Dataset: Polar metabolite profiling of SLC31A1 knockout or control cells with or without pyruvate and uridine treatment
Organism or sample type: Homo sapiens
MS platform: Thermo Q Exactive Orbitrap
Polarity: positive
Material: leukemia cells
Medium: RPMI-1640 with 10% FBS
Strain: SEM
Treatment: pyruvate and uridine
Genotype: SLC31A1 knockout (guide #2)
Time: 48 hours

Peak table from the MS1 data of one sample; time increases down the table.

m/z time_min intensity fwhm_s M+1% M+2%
180.102 2.20 2.7e5 24 - -
516.008 2.20 1.3e5 22 - -
432.309 2.20 1.1e5 19 - -
285.094 2.20 1.1e5 53 - -
248.103 2.20 1.1e5 49 - -
164.074 2.20 1.0e5 12 - -
193.061 2.20 1.0e5 43 - -
223.154 2.20 1.0e5 15 - -
414.299 2.20 9.5e4 15 - -
200.164 2.20 9.3e4 57 - -
310.110 2.20 8.8e4 16 - -
219.113 2.20 8.8e4 22 - -
202.086 2.20 8.7e4 22 - -
153.091 2.20 7.8e4 43 - -
307.187 2.20 6.4e4 16 - -
230.175 2.22 3.0e5 13 - -
427.094 2.22 2.2e5 15 - -
166.050 2.22 1.8e5 16 - -
206.092 2.22 1.2e5 34 - -
451.061 2.22 1.1e5 13 - -
240.143 2.22 9.4e4 42 - -
232.108 2.22 9.3e4 61 - -
258.170 2.22 9.3e4 31 - -
213.160 2.22 8.7e4 21 - -
251.175 2.22 6.8e4 10 - -
260.134 2.22 6.3e4 6 - -
300.201 2.25 3.5e5 16 - -
283.174 2.25 2.7e5 15 - -
224.029 2.25 2.3e5 12 - -
315.263 2.25 2.2e5 13 - -
198.112 2.25 1.9e5 45 - -
227.212 2.25 1.3e5 15 - -
432.084 2.25 1.3e5 12 - -
313.967 2.25 1.0e5 6 - -
156.081 2.25 9.1e4 19 - -
210.170 2.25 8.8e4 13 - -
843.656 2.25 8.0e4 43 - -
165.102 2.25 7.3e4 21 - -
816.637 2.27 3.1e5 68 - -
174.149 2.27 1.8e5 22 - -
